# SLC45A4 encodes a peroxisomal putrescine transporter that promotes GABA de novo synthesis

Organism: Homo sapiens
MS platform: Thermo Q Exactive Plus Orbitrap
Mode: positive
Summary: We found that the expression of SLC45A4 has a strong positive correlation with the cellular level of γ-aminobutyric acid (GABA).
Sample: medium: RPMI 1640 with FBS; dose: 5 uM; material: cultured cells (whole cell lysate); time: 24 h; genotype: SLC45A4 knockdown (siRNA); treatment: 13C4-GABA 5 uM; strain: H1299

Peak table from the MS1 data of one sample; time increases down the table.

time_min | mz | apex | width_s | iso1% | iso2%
6.42 | 97.076 | 3.9e4 | 15 | - | -
6.42 | 140.126 | 3.7e4 | 15 | - | -
6.42 | 75.100 | 3.6e4 | 7 | - | -
6.42 | 120.102 | 3.4e4 | 5 | - | -
6.43 | 115.095 | 5.5e4 | 19 | - | -
6.43 | 326.253 | 5.2e4 | 14 | - | -
6.43 | 237.944 | 4.6e4 | 16 | - | -
6.43 | 80.989 | 4.4e4 | 15 | - | -
6.43 | 168.102 | 4.0e4 | 12 | - | -
6.43 | 180.159 | 3.9e4 | 6 | - | -
6.43 | 188.128 | 3.7e4 | 8 | - | -
6.43 | 168.123 | 2.4e5 | 12 | - | -
6.43 | 340.996 | 2.4e5 | 9 | - | -
6.43 | 106.087 | 2.0e5 | 14 | - | -
6.43 | 307.062 | 1.4e5 | 15 | - | -
6.43 | 419.274 | 1.0e5 | 12 | - | -
6.43 | 92.071 | 8.7e4 | 13 | - | -
6.43 | 342.976 | 7.4e4 | 7 | - | -
6.43 | 184.003 | 7.2e4 | 8 | - | -
6.43 | 316.001 | 6.9e4 | 11 | - | -
6.43 | 315.122 | 6.8e4 | 15 | - | -
6.43 | 86.097 | 6.2e4 | 17 | - | -
6.43 | 202.019 | 5.8e4 | 17 | - | -
6.43 | 207.159 | 5.7e4 | 18 | - | -
6.43 | 196.004 | 4.7e4 | 15 | - | -
6.43 | 142.006 | 4.3e4 | 14 | - | -
6.43 | 343.010 | 4.1e4 | 12 | - | -
6.43 | 182.117 | 3.9e4 | 13 | - | -
6.43 | 168.138 | 3.5e4 | 17 | - | -
6.43 | 301.212 | 3.4e4 | 6 | - | -
6.44 | 297.007 | 1.9e5 | 9 | - | -
6.44 | 358.011 | 1.9e5 | 10 | - | -
6.44 | 239.018 | 1.6e5 | 8 | - | -
6.44 | 294.154 | 1.2e5 | 16 | - | -
6.44 | 512.930 | 1.0e5 | 11 | - | -
6.44 | 130.086 | 6.3e4 | 12 | - | -
6.44 | 185.049 | 6.3e4 | 15 | - | -
6.44 | 197.992 | 5.8e4 | 8 | - | -
6.44 | 240.131 | 5.7e4 | 15 | - | -
6.44 | 184.024 | 5.5e4 | 18 | - | -
6.44 | 397.992 | 5.3e4 | 6 | - | -
6.44 | 165.965 | 4.9e4 | 13 | - | -
6.44 | 283.026 | 4.4e4 | 10 | - | -
6.44 | 344.157 | 4.0e4 | 10 | - | -
6.44 | 240.065 | 3.9e4 | 9 | - | -
6.44 | 166.107 | 3.6e4 | 7 | - | -
6.44 | 76.076 | 3.4e4 | 8 | - | -
6.45 | 255.980 | 2.0e5 | 9 | - | -
6.45 | 204.016 | 1.9e5 | 16 | - | -
6.45 | 134.118 | 1.8e5 | 17 | - | -
6.45 | 210.170 | 1.5e5 | 13 | - | -
6.45 | 455.980 | 1.3e5 | 8 | - | -
6.45 | 440.002 | 1.2e5 | 8 | 30 | -
6.45 | 342.034 | 1.1e5 | 13 | - | -
6.45 | 240.002 | 1.0e5 | 10 | - | -
6.45 | 74.061 | 8.0e4 | 13 | - | -
6.45 | 101.108 | 7.3e4 | 13 | - | -
6.45 | 79.044 | 6.8e4 | 6 | - | -
6.45 | 300.024 | 6.4e4 | 13 | - | -
6.45 | 254.996 | 6.1e4 | 5 | - | -
6.45 | 256.154 | 5.6e4 | 11 | - | -
6.45 | 196.154 | 5.0e4 | 10 | - | -
6.45 | 406.279 | 4.9e4 | 6 | - | -
6.45 | 105.034 | 4.8e4 | 12 | - | -
6.45 | 239.148 | 4.7e4 | 11 | - | -
6.45 | 283.007 | 4.6e4 | 6 | - | -
6.45 | 298.986 | 4.4e4 | 7 | - | -
6.45 | 424.024 | 4.3e4 | 5 | - | -
6.45 | 419.315 | 4.2e4 | 17 | - | -
6.45 | 156.102 | 3.9e4 | 9 | - | -
6.45 | 159.970 | 3.7e4 | 12 | - | -
6.45 | 398.975 | 3.6e4 | 4 | - | -
6.45 | 158.117 | 3.4e4 | 5 | - | -
6.45 | 299.970 | 2.3e5 | 8 | - | -
6.45 | 325.019 | 1.6e5 | 10 | - | -
6.45 | 256.964 | 1.6e5 | 11 | - | -
6.45 | 228.195 | 1.4e5 | 13 | - | -
6.45 | 152.107 | 8.0e4 | 17 | - | -
6.45 | 159.015 | 7.1e4 | 12 | - | -
6.45 | 225.029 | 6.4e4 | 10 | - | -
6.45 | 195.044 | 6.1e4 | 14 | - | -
6.45 | 213.970 | 5.6e4 | 8 | - | -
6.45 | 283.992 | 5.1e4 | 7 | - | -
6.45 | 309.227 | 5.0e4 | 13 | - | -
6.45 | 371.315 | 4.9e4 | 15 | - | -
6.45 | 144.032 | 4.8e4 | 15 | - | -
6.45 | 414.951 | 4.7e4 | 6 | - | -
6.45 | 166.086 | 4.7e4 | 13 | - | -
6.45 | 214.954 | 4.4e4 | 7 | - | -
6.45 | 201.002 | 4.4e4 | 15 | - | -
6.45 | 123.040 | 4.4e4 | 6 | - | -
6.45 | 282.030 | 4.1e4 | 9 | - | -
6.45 | 309.059 | 4.0e4 | 12 | - | -
6.45 | 258.013 | 3.8e4 | 6 | - | -
6.46 | 212.149 | 1.3e5 | 11 | - | -
6.46 | 117.066 | 7.0e4 | 7 | - | -
6.46 | 457.959 | 6.0e4 | 5 | - | -
6.46 | 301.949 | 5.2e4 | 8 | - | -
6.46 | 124.076 | 4.8e4 | 14 | - | -
6.46 | 142.123 | 4.5e4 | 15 | - | -
